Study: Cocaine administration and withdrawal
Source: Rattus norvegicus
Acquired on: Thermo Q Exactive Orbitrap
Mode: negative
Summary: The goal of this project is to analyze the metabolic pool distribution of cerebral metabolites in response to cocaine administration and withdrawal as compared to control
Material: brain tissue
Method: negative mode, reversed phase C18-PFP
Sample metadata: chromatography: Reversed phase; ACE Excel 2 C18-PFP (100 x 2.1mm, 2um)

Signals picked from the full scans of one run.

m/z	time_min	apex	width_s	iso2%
259.0	0.58	1.9e5	3	10
133.0	0.58	7.3e4	2	-
528.7	0.58	5.5e4	2	-
147.0	0.59	1.3e6	3	-
171.0	0.59	7.9e5	2	-
268.9	0.59	6.9e5	2	-
366.8	0.59	5.4e5	2	-
117.0	0.59	3.3e5	2	-
343.0	0.59	2.3e5	2	-
145.0	0.59	2.2e5	2	-
357.0	0.59	2.0e5	2	-
390.7	0.59	1.9e5	2	-
129.0	0.59	1.9e5	3	22
440.7	0.59	1.4e5	2	-
454.7	0.59	1.3e5	2	-
464.6	0.59	1.1e5	2	3
471.9	0.59	5.4e4	2	-
387.0	0.59	4.9e4	2	-
103.0	0.59	4.4e4	3	-
97.0	0.59	9.6e5	2	2
292.9	0.59	5.7e5	2	-
300.1	0.59	1.8e5	2	-
397.9	0.59	1.5e5	2	-
430.9	0.59	1.3e5	3	-
174.0	0.59	9.7e4	2	-
101.0	0.59	7.4e4	2	-
531.7	0.59	6.4e4	1	-
495.7	0.59	6.4e4	2	-
188.1	0.60	7.1e4	2	-
672.7	0.60	5.9e4	1	-
504.8	0.60	5.5e4	2	-
573.7	0.60	4.8e4	2	-
175.1	0.60	4.2e4	2	-
433.8	0.60	4.0e4	2	-
574.8	0.60	4.0e4	2	-
238.0	0.61	2.0e5	1	-
518.9	0.61	6.6e4	2	-
475.9	0.61	5.9e4	2	-
318.1	0.61	5.4e4	1	-
280.1	0.61	5.3e4	1	-
289.1	0.61	5.1e4	5	-
146.0	0.61	3.0e6	2	-
333.1	0.61	2.6e6	2	3
244.0	0.61	5.1e5	2	-
258.0	0.61	2.8e5	2	-
140.0	0.61	2.8e5	2	-
132.1	0.61	1.8e5	2	-
329.0	0.61	1.7e5	2	-
287.0	0.61	1.5e5	2	-
102.1	0.61	1.4e5	2	-
426.9	0.61	9.5e4	2	-
157.0	0.61	9.5e4	2	28
128.0	0.61	8.8e4	2	-
323.1	0.61	6.8e4	2	-
420.9	0.61	6.4e4	2	-
463.9	0.61	6.1e4	3	-
561.9	0.61	6.1e4	2	-
281.1	0.61	5.8e4	2	-
399.1	0.61	5.5e4	3	-
193.1	0.61	4.7e4	2	-
195.0	0.62	1.7e6	2	2
469.9	0.62	1.9e5	3	-
218.0	0.62	1.3e5	2	-
308.1	0.62	5.3e4	3	-
658.9	0.62	5.1e4	1	-
201.0	0.62	4.9e4	5	-
220.1	0.62	4.3e4	2	-
165.1	0.63	3.4e5	2	-
135.0	0.63	1.9e5	2	-
391.0	0.63	1.0e5	2	-
606.2	0.63	8.5e4	2	-
315.0	0.63	7.2e4	2	-
309.1	0.63	3.9e4	3	-
271.0	0.63	4.0e4	2	-
104.0	0.64	2.4e5	2	-
245.0	0.64	1.6e5	3	-
236.1	0.64	9.0e4	2	-
131.1	0.64	7.0e4	4	-
224.0	0.64	6.8e4	2	-
361.0	0.64	5.8e4	5	-
208.0	0.64	4.7e4	3	-
382.9	0.64	4.2e4	2	-
428.9	0.64	3.9e4	2	-
89.0	0.65	7.1e5	3	-
124.0	0.65	5.1e5	3	5
145.0	0.65	2.0e5	3	-
313.9	0.65	5.4e4	2	-
388.9	0.65	4.6e4	4	-
229.0	0.65	4.2e4	3	-
283.0	0.65	4.0e4	3	-
214.1	0.65	8.4e5	2	2
88.0	0.65	2.1e5	2	-
393.8	0.65	1.5e5	2	-
318.1	0.65	1.0e5	3	-
311.1	0.65	7.8e4	2	-
291.2	0.65	7.7e4	3	-
429.9	0.65	3.9e4	2	-
118.0	0.66	5.7e5	2	-
305.1	0.66	3.0e5	2	-
304.0	0.66	1.0e5	2	-
286.1	0.66	9.5e4	2	-
284.1	0.66	8.9e4	2	-
401.0	0.66	8.7e4	3	-
260.9	0.66	8.0e4	3	-
268.0	0.66	7.8e4	2	-
269.1	0.66	7.1e4	2	-
117.1	0.66	6.9e4	3	-
400.2	0.66	5.8e4	2	-
275.0	0.66	4.6e4	3	-
431.9	0.66	4.5e4	2	-
422.9	0.66	4.2e4	3	-
393.1	0.66	4.1e4	3	-
270.1	0.66	4.0e4	3	-
310.1	0.66	3.9e4	3	-
276.2	0.66	3.8e4	3	-
298.1	0.66	4.3e5	2	-
119.0	0.66	2.1e5	3	-
365.1	0.66	1.4e5	4	-
101.0	0.66	1.3e5	3	-
332.1	0.66	1.1e5	3	-
263.0	0.66	6.9e4	3	-
435.9	0.66	5.8e4	3	-
252.0	0.66	5.7e4	3	-
123.1	0.66	5.6e4	2	-
402.9	0.66	5.1e4	2	-
885.6	0.66	4.4e4	3	-
179.0	0.67	2.1e6	2	3
186.1	0.67	8.6e5	2	-
366.1	0.67	4.8e5	2	9
185.1	0.67	3.3e5	2	-
359.0	0.67	3.3e5	2	-
325.1	0.67	2.3e5	2	-
161.0	0.67	2.1e5	4	-
113.0	0.67	1.2e5	2	-
184.1	0.67	1.1e5	2	-
143.0	0.67	8.5e4	2	-
278.9	0.67	7.9e4	3	-
397.0	0.67	7.7e4	2	-
404.0	0.67	7.1e4	2	-
358.2	0.67	6.9e4	4	-
225.1	0.67	6.3e4	2	-
388.1	0.67	6.1e4	3	-
381.0	0.67	5.8e4	2	-
93.1	0.67	4.3e4	2	-
382.0	0.67	4.3e4	2	-
149.0	0.67	4.1e4	3	-
404.9	0.67	3.9e4	4	-
344.1	0.68	3.0e5	2	-
164.0	0.68	2.6e5	2	-
351.1	0.68	2.1e5	2	-
105.1	0.68	5.8e4	2	-
232.1	0.68	5.3e4	2	-
175.1	0.68	4.2e4	2	-
222.1	0.68	4.2e4	4	-
228.1	0.68	4.2e4	3	-
350.2	0.68	4.0e4	2	-
321.0	0.68	3.8e4	4	-
87.1	0.69	2.3e5	2	-
128.0	0.69	2.1e5	2	-
308.1	0.69	1.6e5	2	-
347.0	0.69	1.3e5	2	-
155.1	0.69	9.9e4	2	-
376.2	0.69	9.8e4	2	-
315.1	0.69	9.2e4	2	-
384.9	0.69	8.5e4	2	-
353.1	0.69	8.4e4	2	-
267.0	0.69	7.9e4	2	-
354.1	0.69	6.6e4	2	-
369.1	0.69	4.1e4	2	-
251.0	0.69	4.0e4	4	-
373.1	0.69	2.7e5	3	-
357.1	0.69	2.3e5	2	-
378.9	0.69	6.3e4	2	-
714.9	0.69	5.3e4	3	-
752.9	0.69	5.0e4	2	-
720.8	0.69	3.9e4	4	-
167.0	0.70	4.8e6	3	1
173.1	0.70	2.5e5	5	-
540.5	0.70	9.4e4	1	-
708.6	0.70	7.5e4	2	-
524.6	0.70	5.5e4	2	-
547.0	0.70	3.9e4	2	-
335.0	0.70	1.9e6	2	3
670.3	0.70	6.5e4	2	-
323.1	0.70	4.6e4	3	-
676.4	0.70	4.3e4	2	-
341.0	0.71	4.6e5	3	-
509.0	0.71	3.2e5	2	-
773.4	0.71	9.6e4	2	-
515.1	0.71	7.9e4	3	-
221.1	0.71	4.3e4	4	-
947.8	0.71	4.2e4	1	-
91.0	0.72	2.6e6	3	-
135.0	0.72	6.5e5	3	4
183.0	0.72	1.0e5	2	-
612.0	0.72	9.7e4	2	11
683.0	0.72	9.2e4	3	13
322.0	0.72	5.4e4	3	-
786.1	0.72	5.3e4	3	-
953.9	0.72	4.8e4	2	-
